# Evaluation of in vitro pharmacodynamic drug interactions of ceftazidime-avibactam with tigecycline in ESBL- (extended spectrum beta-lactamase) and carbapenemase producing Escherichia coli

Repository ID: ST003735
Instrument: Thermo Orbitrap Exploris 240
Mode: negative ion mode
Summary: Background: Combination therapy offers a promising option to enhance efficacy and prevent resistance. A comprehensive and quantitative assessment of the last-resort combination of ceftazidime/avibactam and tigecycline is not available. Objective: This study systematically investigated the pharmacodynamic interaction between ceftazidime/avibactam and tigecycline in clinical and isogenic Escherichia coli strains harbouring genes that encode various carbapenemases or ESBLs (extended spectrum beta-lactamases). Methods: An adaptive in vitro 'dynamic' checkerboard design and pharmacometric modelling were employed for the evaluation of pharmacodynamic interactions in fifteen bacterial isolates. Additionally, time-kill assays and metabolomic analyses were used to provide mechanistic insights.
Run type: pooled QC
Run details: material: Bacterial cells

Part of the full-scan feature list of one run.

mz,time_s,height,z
156.983,487,9.0e4,-
61.018,488,2.1e6,-
238.994,488,2.6e5,-
121.030,488,1.0e5,-
436.946,489,1.2e5,-
420.933,489,9.8e4,-
322.956,489,8.6e4,-
61.018,491,2.0e6,-
212.115,492,1.0e5,-
85.030,492,7.8e4,-
221.031,492,5.7e5,1
179.038,492,1.9e5,-
352.214,492,1.4e5,1
234.976,493,1.6e5,-
240.970,493,1.5e5,-
134.047,493,1.0e5,-
127.001,494,3.6e5,-
89.024,495,9.3e5,-
156.988,496,1.1e5,-
61.018,497,1.9e6,-
127.002,497,3.4e5,-
202.026,497,1.5e5,1
202.029,497,8.8e4,-
61.988,498,1.9e6,-
242.967,498,8.9e4,-
83.025,498,7.0e5,1
105.990,498,7.9e4,-
61.018,499,1.9e6,-
162.940,499,3.8e5,-
132.868,499,3.2e5,-
143.992,499,1.4e5,-
136.863,499,8.2e4,-
201.026,500,1.4e6,-
111.020,500,1.1e5,-
203.023,500,1.8e5,-
146.966,501,8.2e5,-
73.030,501,3.0e5,-
61.018,502,1.9e6,-
162.940,503,6.3e5,-
73.030,503,2.7e5,-
174.002,503,8.1e4,-
146.966,504,1.6e6,-
201.026,504,1.3e6,-
215.033,505,8.0e4,-
217.003,505,1.0e6,-
136.863,505,1.3e5,-
180.924,507,1.3e5,-
146.966,508,1.8e6,-
162.940,508,3.8e5,-
61.018,510,1.9e6,1
137.105,510,2.6e5,-
250.982,512,9.4e4,-
73.030,513,3.0e5,-
201.026,514,1.3e6,-
61.018,515,1.9e6,-
125.900,517,7.9e4,-
136.863,518,1.4e5,-
86.000,518,1.1e5,-
146.966,519,1.7e6,-
134.866,519,1.6e5,-
179.038,519,1.2e5,-
134.865,520,3.1e5,-
208.935,520,1.4e5,-
65.015,520,1.1e5,-
146.966,521,1.5e6,-
201.026,521,1.3e6,-
134.895,521,3.0e5,-
132.868,522,6.0e5,-
136.863,522,1.5e5,-
170.833,523,1.3e6,1
168.836,523,8.2e5,-
155.002,523,2.8e5,-
174.829,523,2.4e5,-
123.902,523,1.9e5,-
174.827,523,1.1e5,1
134.895,524,4.0e5,-
136.892,524,1.2e5,-
116.929,524,1.0e5,-
194.906,524,9.2e4,-
119.947,526,2.7e5,-
121.944,526,9.3e4,-
180.924,526,8.1e4,-
83.025,526,4.9e5,-
143.992,526,2.7e5,-
244.055,526,1.2e5,-
221.031,527,1.6e6,-
159.078,527,6.8e5,-
73.030,527,3.2e5,-
85.030,527,1.8e5,-
265.075,527,1.3e6,-
320.997,527,5.4e5,-
241.081,527,3.7e5,-
299.007,527,1.4e5,-
352.214,527,1.4e5,-
348.967,527,1.3e5,-
143.992,528,9.2e5,-
485.004,528,8.5e5,-
403.001,528,8.4e5,-
61.226,528,7.3e5,-
567.006,528,7.2e5,-
